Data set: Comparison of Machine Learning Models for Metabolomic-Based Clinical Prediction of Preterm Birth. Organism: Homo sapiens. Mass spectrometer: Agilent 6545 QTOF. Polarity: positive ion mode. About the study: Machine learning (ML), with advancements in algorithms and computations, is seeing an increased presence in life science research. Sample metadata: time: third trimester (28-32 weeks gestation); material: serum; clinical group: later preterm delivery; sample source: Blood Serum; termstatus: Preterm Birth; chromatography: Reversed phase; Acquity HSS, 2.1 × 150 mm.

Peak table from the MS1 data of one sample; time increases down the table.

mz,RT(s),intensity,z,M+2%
158.002,382,5.5e2,-,-
311.145,382,4.7e2,-,-
209.114,383,1.3e3,-,-
235.094,383,2.5e3,1,-
252.156,383,6.7e2,-,-
299.145,383,9.2e2,-,-
609.344,383,4.1e2,-,-
222.146,384,1.6e3,-,-
190.086,384,7.2e2,-,-
197.115,384,5.7e2,-,-
130.065,384,4.8e2,-,-
375.216,385,8.7e2,2,-
157.080,385,8.3e2,-,-
727.443,385,5.0e2,-,-
255.192,385,1.1e3,-,-
285.130,385,1.1e3,-,-
155.038,385,4.8e2,-,-
202.081,386,4.4e2,-,-
337.161,386,1.6e3,1,-
265.104,386,9.0e2,-,-
122.097,387,2.3e3,-,-
293.195,387,7.9e2,-,-
105.033,387,6.1e2,-,-
271.151,387,4.6e2,-,-
121.088,387,4.2e2,-,-
243.156,387,1.4e3,-,-
279.119,388,6.4e2,-,-
329.156,388,9.5e2,-,-
341.193,388,9.4e2,-,-
397.228,388,8.1e2,-,-
297.166,389,4.6e2,-,-
246.242,389,1.5e3,-,-
241.177,389,6.3e2,-,-
433.275,389,1.1e3,1,-
241.104,389,7.6e2,-,-
419.242,390,7.6e2,2,-
124.551,390,4.5e2,-,-
214.143,391,7.9e2,-,-
192.107,391,5.5e2,-,-
238.177,391,1.1e3,-,-
477.302,392,1.6e3,-,-
302.031,392,1.1e3,-,-
339.177,392,8.3e2,-,-
304.028,392,7.4e2,-,-
219.174,392,6.2e2,-,-
441.255,392,5.5e2,-,-
432.255,393,1.1e3,-,-
287.182,393,5.1e2,-,-
107.085,394,6.4e2,-,-
521.328,394,2.1e3,1,-
193.119,394,1.6e3,-,-
277.140,394,1.2e3,-,-
291.120,394,4.3e2,-,-
121.089,395,2.6e3,-,-
219.099,395,8.2e2,-,-
294.167,395,4.6e2,-,-
227.104,395,3.0e3,1,-
297.130,395,7.2e2,-,-
253.140,395,1.5e3,-,-
267.120,396,1.6e3,-,-
238.148,396,6.5e2,-,-
122.096,396,1.7e3,-,-
144.138,396,1.7e3,-,-
223.093,396,4.5e2,-,-
263.125,396,1.8e3,-,-
208.133,396,5.0e2,-,-
206.118,397,4.1e2,-,-
170.575,397,1.2e3,-,-
387.234,397,1.1e3,-,-
305.133,397,1.0e3,-,-
261.169,397,1.3e3,-,-
565.354,398,2.3e3,-,-
243.158,398,1.6e3,-,-
214.143,398,1.2e3,-,-
285.165,398,1.0e3,-,-
331.208,398,9.8e2,-,-
150.062,398,5.4e2,-,-
263.161,398,2.8e3,1,-
566.357,399,5.6e2,-,-
285.130,399,1.1e3,-,-
156.138,399,4.2e2,-,-
401.167,400,1.7e3,1,-
289.095,400,9.8e2,-,-
131.001,400,5.8e2,-,-
609.380,401,2.1e3,1,-
142.562,401,1.4e3,-,-
227.125,401,1.8e3,-,-
109.101,401,1.3e3,-,-
306.085,401,4.8e2,-,-
247.130,402,7.5e2,-,-
311.145,402,6.4e2,-,-
331.151,402,5.9e2,-,-
170.154,403,7.3e2,-,-
122.964,403,5.7e2,-,-
653.406,403,1.6e3,1,-
123.081,403,6.8e2,-,-
248.128,404,4.3e2,-,-
271.115,404,2.8e3,1,-
61.007,404,1.1e3,-,-
697.432,404,9.2e2,1,-
375.234,404,1.2e3,-,-
382.224,405,1.5e3,-,-
360.211,405,1.2e3,2,-
208.133,405,1.1e3,-,-
741.458,405,5.7e2,-,-
253.177,405,4.6e2,-,-
132.004,406,1.9e3,-,-
238.144,406,4.5e2,-,-
329.191,406,4.2e2,-,-
239.125,406,4.2e2,-,-
269.171,406,8.6e2,-,-
297.130,406,8.4e2,-,-
261.109,407,1.1e3,-,-
177.089,407,7.2e2,-,-
382.725,407,5.8e2,-,-
148.561,407,4.5e2,-,-
237.146,407,2.2e3,-,-
404.237,407,1.6e3,-,-
419.259,407,6.9e2,-,-
123.080,407,9.6e2,-,-
334.236,408,8.7e2,-,-
226.973,408,7.7e2,-,-
257.171,408,7.0e2,-,-
112.059,408,6.0e2,-,-
219.174,408,4.3e2,-,-
89.507,408,2.4e3,-,-
193.119,408,1.4e3,-,-
205.083,408,6.0e2,-,-
426.752,408,5.2e2,-,-
183.101,409,1.2e3,-,-
267.119,409,1.0e3,-,-
231.099,409,1.0e3,-,-
188.164,410,7.0e2,-,-
126.549,410,4.6e2,-,-
217.081,410,4.2e2,-,-
210.146,410,1.7e3,-,-
404.739,410,5.8e2,-,-
213.111,410,4.2e2,-,-
426.250,411,1.3e3,-,-
463.286,411,4.4e2,-,-
448.263,412,8.8e2,2,-
219.174,412,6.5e2,-,-
470.276,412,8.2e2,-,-
315.176,413,2.3e3,1,-
70.991,413,4.7e2,-,-
205.119,413,2.8e3,1,-
146.565,413,5.0e2,-,-
264.159,414,6.9e2,-,-
325.161,414,5.6e2,-,-
492.289,414,5.4e2,-,-
389.213,414,5.9e2,-,-
259.054,414,9.6e2,-,-
195.138,415,2.9e3,1,-
319.117,415,6.6e2,-,-
323.146,415,5.3e2,-,-
355.172,415,5.1e2,-,-
137.096,415,4.3e2,-,-
301.198,415,2.9e3,1,-
271.151,415,1.7e3,-,-
230.175,415,1.3e3,-,-
153.091,415,1.2e3,-,-
135.081,415,6.1e2,-,-
514.303,415,4.6e2,-,-
411.029,415,4.4e2,-,-
139.007,415,4.2e2,-,-
97.101,415,4.2e2,-,-
125.096,415,2.5e3,-,-
443.194,415,1.9e3,1,-
203.128,415,1.3e3,-,-
112.036,415,1.2e3,-,-
202.120,415,4.8e2,-,-
162.068,415,4.7e2,-,-
140.068,415,4.7e2,-,-
91.055,415,4.1e2,-,-
157.122,416,2.1e3,-,-
142.056,416,1.6e3,-,-
282.101,416,1.3e3,-,-
287.079,416,9.8e2,-,-
107.086,416,6.5e2,-,-
167.066,416,6.1e2,-,-
465.177,416,5.6e2,-,-
332.068,416,5.5e2,-,-
471.193,416,4.9e2,-,-
309.062,416,4.8e2,-,-
298.072,416,4.5e2,-,-
132.549,416,2.2e3,-,-
244.190,416,1.3e3,-,-
302.044,416,9.2e2,-,-
326.051,416,8.2e2,-,-
205.084,416,5.3e2,-,-
304.069,416,4.5e2,-,-
226.180,416,1.4e3,-,-
223.094,417,2.7e3,1,-
281.135,417,4.7e2,-,-
291.120,417,5.2e2,-,-
433.240,417,4.6e2,-,-
423.198,418,1.0e3,-,-
279.039,418,9.6e2,-,-
158.154,418,8.4e2,-,-
355.208,418,9.1e2,-,-
